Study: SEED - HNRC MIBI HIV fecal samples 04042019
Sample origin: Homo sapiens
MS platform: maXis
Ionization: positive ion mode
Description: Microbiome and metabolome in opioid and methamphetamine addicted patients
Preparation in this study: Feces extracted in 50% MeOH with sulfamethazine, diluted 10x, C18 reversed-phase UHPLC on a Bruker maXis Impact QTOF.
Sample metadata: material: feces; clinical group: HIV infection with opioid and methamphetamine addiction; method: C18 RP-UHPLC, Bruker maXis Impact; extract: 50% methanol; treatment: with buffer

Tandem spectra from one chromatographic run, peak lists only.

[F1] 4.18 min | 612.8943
89.062 74
102.070 11
124.083 12
133.089 100
144.080 26
155.100 12
166.094 12
177.116 52
199.147 14
202.087 14
221.144 18
315.173 11
327.176 11
492.262 26

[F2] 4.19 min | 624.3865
89.062 3
133.088 4
393.980 3
476.004 3
478.001 4
540.019 12
558.031 3
622.043 100

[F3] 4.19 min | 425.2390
73.031 48
80.055 16
89.061 100
102.070 14
116.071 13
124.079 17
133.089 93
144.081 14
146.095 16
155.100 12
177.116 44
207.057 15
349.187 13
423.230 31

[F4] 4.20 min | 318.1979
91.056 28
100.078 11
117.072 14
127.053 49
129.072 16
131.088 22
140.056 100
141.059 9
143.087 6
157.104 16
171.098 27
197.096 12
214.123 32
271.150 6

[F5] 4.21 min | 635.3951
89.062 7
127.052 6
133.089 10
177.116 7
197.096 7
214.123 16
361.200 19
362.203 6
447.286 6
448.271 100
449.274 31
465.297 97
466.300 33
635.388 7

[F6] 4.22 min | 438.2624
73.031 17
87.045 11
89.061 92
90.066 11
102.071 17
124.084 26
133.089 100
144.079 40
146.098 17
166.094 20
177.118 57
233.076 17
240.118 11
393.224 13

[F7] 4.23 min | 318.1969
91.056 29
100.078 13
117.072 15
127.052 50
129.073 15
131.088 20
140.055 100
141.059 8
143.089 6
157.104 13
171.097 24
197.095 14
214.123 31
271.149 5

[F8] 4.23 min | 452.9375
80.055 14
89.062 76
90.067 17
102.068 16
129.105 15
133.088 100
144.079 50
166.091 21
174.074 16
177.114 84
188.108 20
221.142 19
233.075 14
301.155 14

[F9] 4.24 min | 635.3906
100.077 6
127.053 7
133.088 5
197.096 9
214.122 15
361.198 22
362.203 6
447.281 8
448.269 100
449.273 35
450.274 6
465.296 77
466.298 27
635.382 6

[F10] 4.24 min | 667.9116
89.061 67
102.069 15
124.083 24
129.103 11
133.088 100
134.092 9
144.079 32
146.097 10
155.100 11
166.093 21
177.115 59
188.107 13
210.121 11
221.141 16

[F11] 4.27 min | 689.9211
89.061 67
129.105 7
133.088 100
134.092 6
136.076 7
144.078 40
155.101 7
159.093 10
166.094 25
175.098 6
177.114 59
199.128 6
210.119 6
221.139 12

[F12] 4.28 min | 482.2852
89.061 39
120.083 10
129.101 7
133.088 100
134.091 7
144.078 33
166.091 27
177.114 54
188.107 7
189.047 9
210.121 9
218.103 10
221.142 15

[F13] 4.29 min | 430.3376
128.073 24
140.112 6
156.107 5
161.135 7
220.071 5
273.228 9
396.299 5
428.323 21
430.337 100

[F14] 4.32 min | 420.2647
89.061 9
91.056 7
93.071 10
103.055 6
119.048 5
121.067 100
122.068 7
133.087 24
147.084 7
149.097 5
156.015 5
165.093 33
177.120 4
209.119 7

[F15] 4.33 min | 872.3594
113.061 41
241.104 11
263.177 8
318.069 9
392.204 100
393.209 26
394.205 9
434.215 19
436.194 8
518.239 22
554.258 27
555.260 8
716.316 18
717.320 8

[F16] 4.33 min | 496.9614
89.060 59
124.080 29
129.105 17
133.087 100
144.079 32
166.090 33
177.114 92
188.104 29
221.141 24
243.122 17
332.179 19
414.348 16
416.362 26
437.240 21

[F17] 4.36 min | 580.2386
84.082 26
108.045 20
129.058 14
129.105 15
147.066 15
156.013 100
172.007 14
202.161 16
245.168 31
259.148 30
260.152 16
406.213 63
407.221 35
416.167 30

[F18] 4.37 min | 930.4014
69.035 7
113.061 38
156.011 8
241.103 7
263.181 8
392.204 100
393.206 25
394.208 8
434.218 18
436.196 8
518.237 19
554.260 51
555.263 15
556.265 6

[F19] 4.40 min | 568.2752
108.046 9
120.081 5
129.071 6
156.013 100
157.016 10
189.103 6
202.160 10
241.102 21
245.166 26
246.170 5
261.162 7
263.177 5
392.204 20
393.209 6

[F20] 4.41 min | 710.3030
69.035 20
113.061 66
156.012 28
241.104 23
245.167 13
263.179 11
318.066 48
392.204 97
393.207 27
394.208 9
434.216 15
554.259 100
555.260 34
556.261 11

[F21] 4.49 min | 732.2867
86.098 10
120.085 5
129.102 5
130.068 4
136.076 5
182.085 4
537.271 4
576.237 6
612.243 16
613.243 9
730.277 14
732.284 100

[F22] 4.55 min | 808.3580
98.005 4
100.076 4
214.119 3
446.246 7
448.262 5
491.267 6
519.205 3
545.260 9
562.290 8
606.278 100
607.280 37
608.283 12
655.248 4
808.354 16

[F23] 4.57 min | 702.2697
84.081 3
86.097 2
129.104 5
136.080 2
186.125 2
328.116 2
546.228 2
573.198 2
586.220 2
612.231 6
613.243 2
644.017 2
700.321 2
702.270 100

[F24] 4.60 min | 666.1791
113.061 2
430.180 3
586.222 100
587.225 32
588.224 10
589.225 2

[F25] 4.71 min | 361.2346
243.091 35
244.097 13
333.140 11
343.126 20
358.145 10
361.235 100

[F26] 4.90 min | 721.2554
69.033 11
113.058 26
120.081 8
202.159 8
265.065 38
266.068 8
329.025 58
330.029 11
331.019 7
347.036 12
414.115 36
565.215 100
566.215 32
567.207 15

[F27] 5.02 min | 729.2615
113.059 9
133.086 8
273.069 53
274.070 7
305.058 41
306.061 9
337.029 8
339.046 7
422.118 15
538.189 7
556.196 10
573.219 100
574.222 38
575.221 15

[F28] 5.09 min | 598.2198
86.095 8
120.081 10
129.102 5
177.111 6
210.023 5
233.070 5
598.220 100

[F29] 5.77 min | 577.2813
142.938 25
311.126 100
312.127 13
313.123 4
329.137 4

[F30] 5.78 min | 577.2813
142.938 27
311.126 100
312.129 13
313.126 7
329.138 3

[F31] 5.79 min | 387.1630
136.921 100
138.920 3
154.931 62
156.927 3
172.942 42
190.953 17
290.847 4
305.109 12
306.116 4
323.120 18
325.115 3
341.130 28
342.133 7
359.141 7

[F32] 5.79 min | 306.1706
136.921 100
154.932 84
156.930 8
172.943 32
190.955 18
225.155 5

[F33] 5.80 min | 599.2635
89.059 3
133.086 3
142.938 21
173.097 2
199.981 2
259.206 5
311.125 100
312.131 17
313.122 9
329.134 3
599.269 5

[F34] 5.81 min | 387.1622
136.921 100
138.920 4
154.932 57
172.943 36
190.953 16
192.879 8
208.961 5
243.163 3
261.176 3
305.108 16
323.121 14
324.124 3
341.130 25
359.143 8

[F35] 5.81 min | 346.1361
120.925 4
136.921 100
138.917 8
154.932 54
156.930 6
172.942 42
190.952 15
192.879 3
225.156 3
243.160 5
261.171 5
305.106 10
323.123 4
341.129 13

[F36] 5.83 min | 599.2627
133.085 7
142.938 23
144.935 2
147.078 3
173.095 2
177.109 2
199.979 2
259.203 5
311.126 100
312.130 20
313.124 10
329.135 5
569.316 2
599.261 7

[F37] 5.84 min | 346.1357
136.921 100
138.921 3
154.932 78
156.928 4
172.942 43
190.953 22
192.880 3
305.112 6
323.117 4
341.132 8
343.374 5

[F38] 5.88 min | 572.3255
120.956 45
122.953 5
142.939 23
155.084 4
172.939 4
289.104 4
289.143 89
290.146 14
311.125 100
329.135 8
522.309 25
522.807 10
523.309 5
570.229 5

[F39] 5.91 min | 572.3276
120.956 50
142.938 26
206.058 7
289.144 95
290.149 14
311.125 100
341.137 6
437.236 5
493.319 14
522.307 50
522.810 22
523.311 13
570.267 8
570.398 32

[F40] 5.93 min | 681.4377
293.219 9
357.275 2
358.282 2
413.272 3
415.282 100
416.285 26
417.290 5
433.292 11
434.293 4
632.377 4
632.871 2

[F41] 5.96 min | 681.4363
293.220 6
311.124 2
413.265 21
414.269 5
415.282 100
416.285 25
417.289 4
433.291 12
434.293 3
632.376 9
632.883 5

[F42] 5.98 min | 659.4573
133.086 5
135.114 5
215.180 5
254.214 8
311.126 26
337.254 8
339.268 9
355.264 14
357.278 100
358.281 30
373.273 5
610.361 15
610.861 7
659.460 17

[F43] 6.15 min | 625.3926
393.970 2
413.978 2
475.992 2
477.991 4
540.006 11
541.006 2
558.017 3
622.029 84
623.031 20
625.392 100

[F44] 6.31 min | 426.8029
90.055 47
241.147 17
259.157 21
266.179 56
284.189 85
285.194 12
302.199 80
303.206 13
310.169 57
311.170 13
328.179 100
329.182 15
346.189 23
399.216 12

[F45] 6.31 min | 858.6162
316.186 100
317.189 17
758.475 5

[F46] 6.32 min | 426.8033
90.055 51
223.136 12
241.146 18
259.158 20
266.179 56
284.189 93
285.192 13
302.200 80
303.203 16
310.170 60
328.179 100
329.183 17
346.191 26
399.217 12

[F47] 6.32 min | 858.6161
316.186 100
317.189 16
758.475 5

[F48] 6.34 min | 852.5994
310.170 7
311.127 16
316.186 100
328.180 13
399.217 5
581.384 60
582.388 22
583.389 5
599.392 4
752.516 11
753.519 5
757.471 70
758.475 27
759.478 5

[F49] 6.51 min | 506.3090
95.086 4
165.091 3
195.004 6
243.119 2
311.126 3
337.276 2
347.137 2
395.170 2
456.271 4
456.770 3
503.331 4
506.310 100

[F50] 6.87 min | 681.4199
87.045 1
133.084 5
165.087 1
177.110 2
191.105 1
221.139 1
247.204 3
277.219 1
291.230 2
317.246 1
661.449 2
678.477 2
679.475 1
681.419 100

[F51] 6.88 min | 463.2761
89.058 7
107.086 5
247.207 9
397.235 6
403.250 6
407.211 8
415.256 9
421.275 6
433.262 13
451.277 10
460.269 10
460.764 7
461.282 7
463.275 100

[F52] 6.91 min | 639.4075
637.393 18
639.408 100

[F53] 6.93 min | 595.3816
593.365 13
595.382 100

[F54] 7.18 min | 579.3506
579.351 100

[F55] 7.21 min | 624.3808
393.971 2
475.995 2
477.991 4
540.007 11
558.017 4
622.029 100
624.381 9

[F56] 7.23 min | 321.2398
71.085 4
321.240 100

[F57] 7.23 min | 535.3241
154.060 1
169.046 1
184.070 1
271.152 1
423.202 1
535.324 100

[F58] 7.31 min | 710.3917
87.043 1
121.064 1
133.085 1
147.079 1
177.117 1
209.115 1
233.190 1
234.195 1
277.215 2
343.221 1
651.405 1
707.446 2
708.505 1
710.392 100

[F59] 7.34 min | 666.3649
133.084 1
147.078 1
165.088 1
177.110 1
218.086 1
233.189 1
277.218 2
339.293 1
343.226 1
607.381 2
608.389 1
663.418 2
664.416 1
666.366 100

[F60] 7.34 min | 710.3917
121.066 3
133.082 2
147.084 1
233.184 2
277.212 5
278.220 3
651.411 2
707.451 5
707.869 2
708.365 2
708.424 2
708.494 3
710.392 100

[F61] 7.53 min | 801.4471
69.034 8
113.059 20
227.050 5
252.195 4
254.211 100
255.214 16
409.216 6
494.303 6
538.519 4
645.404 75
646.407 35
647.409 10
648.405 4
799.524 4

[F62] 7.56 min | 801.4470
69.035 9
113.059 18
120.079 5
200.145 4
227.051 5
254.211 100
255.214 21
409.217 6
494.304 5
538.518 8
645.402 70
646.409 33
647.404 6
799.467 3

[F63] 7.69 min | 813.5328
810.564 1
813.534 100

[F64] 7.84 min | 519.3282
363.172 3
461.321 3
519.329 100

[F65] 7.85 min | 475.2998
251.048 25
307.109 36
308.113 6
363.173 27
475.303 100

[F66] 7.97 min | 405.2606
125.020 3
319.198 12
320.203 3
337.208 21
403.281 8
405.261 100

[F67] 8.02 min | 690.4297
133.089 3
134.087 2
177.115 2
221.148 2
325.216 4
550.566 2
552.554 2
613.354 2
646.906 2
690.430 100

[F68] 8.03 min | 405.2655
293.139 3
319.196 6
337.205 11
405.264 100

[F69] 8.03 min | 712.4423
89.062 5
668.417 17
668.936 7
669.410 6
712.444 100

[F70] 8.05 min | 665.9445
89.059 51
278.227 51
522.532 67
624.388 88
624.903 100
655.394 46

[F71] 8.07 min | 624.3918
393.972 3
455.992 3
475.999 3
477.993 5
540.011 12
558.023 4
622.035 100
624.389 7

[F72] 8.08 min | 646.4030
89.062 4
133.084 2
602.375 3
644.020 3
646.405 100

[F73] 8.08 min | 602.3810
89.060 2
133.083 2
177.113 2
213.091 2
319.196 1
326.220 2
337.209 4
359.201 1
599.373 1
602.378 100

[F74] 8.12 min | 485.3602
485.361 100

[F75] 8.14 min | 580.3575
89.061 3
133.086 3
519.265 5
580.359 100

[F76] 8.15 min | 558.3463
128.956 4
216.922 4
233.183 4
555.834 4
558.345 100

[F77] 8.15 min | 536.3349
89.062 6
536.330 100

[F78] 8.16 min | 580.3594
133.087 11
580.359 100

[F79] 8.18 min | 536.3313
218.086 10
283.186 13
311.219 22
533.347 12
533.384 14
536.331 100

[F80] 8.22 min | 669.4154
155.108 4
171.095 4
667.398 4
667.904 7
669.419 100

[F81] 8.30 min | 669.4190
188.103 4
669.418 100

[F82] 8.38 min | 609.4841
327.227 100
328.230 14
607.360 15

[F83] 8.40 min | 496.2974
332.099 5
493.313 85
494.315 43
496.296 100

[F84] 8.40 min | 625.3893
331.955 2
393.972 4
455.988 3
475.992 3
477.990 4
540.005 13
541.010 3
558.018 4
622.029 100
623.032 26
625.395 5

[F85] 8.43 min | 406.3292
321.209 16
339.217 49
360.325 100
361.331 24
406.331 33

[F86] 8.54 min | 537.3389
147.113 3
282.279 4
537.339 100

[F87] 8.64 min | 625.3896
393.970 4
455.987 2
475.995 3
477.987 5
540.005 13
541.010 3
558.018 5
622.028 100
623.031 25
625.393 6

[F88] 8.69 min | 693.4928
64.978 3
128.956 3
356.266 3
690.422 10
690.930 6
691.434 6
693.490 100

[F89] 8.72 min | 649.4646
133.080 3
233.190 5
646.398 17
646.899 12
647.397 11
649.468 100

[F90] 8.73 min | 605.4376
602.376 7
602.872 3
603.372 3
605.440 100

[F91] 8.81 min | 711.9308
117.089 4
233.187 4
277.216 8
329.239 4
597.417 7
674.894 5
682.423 4
708.479 7
708.965 6
709.452 4
711.931 100
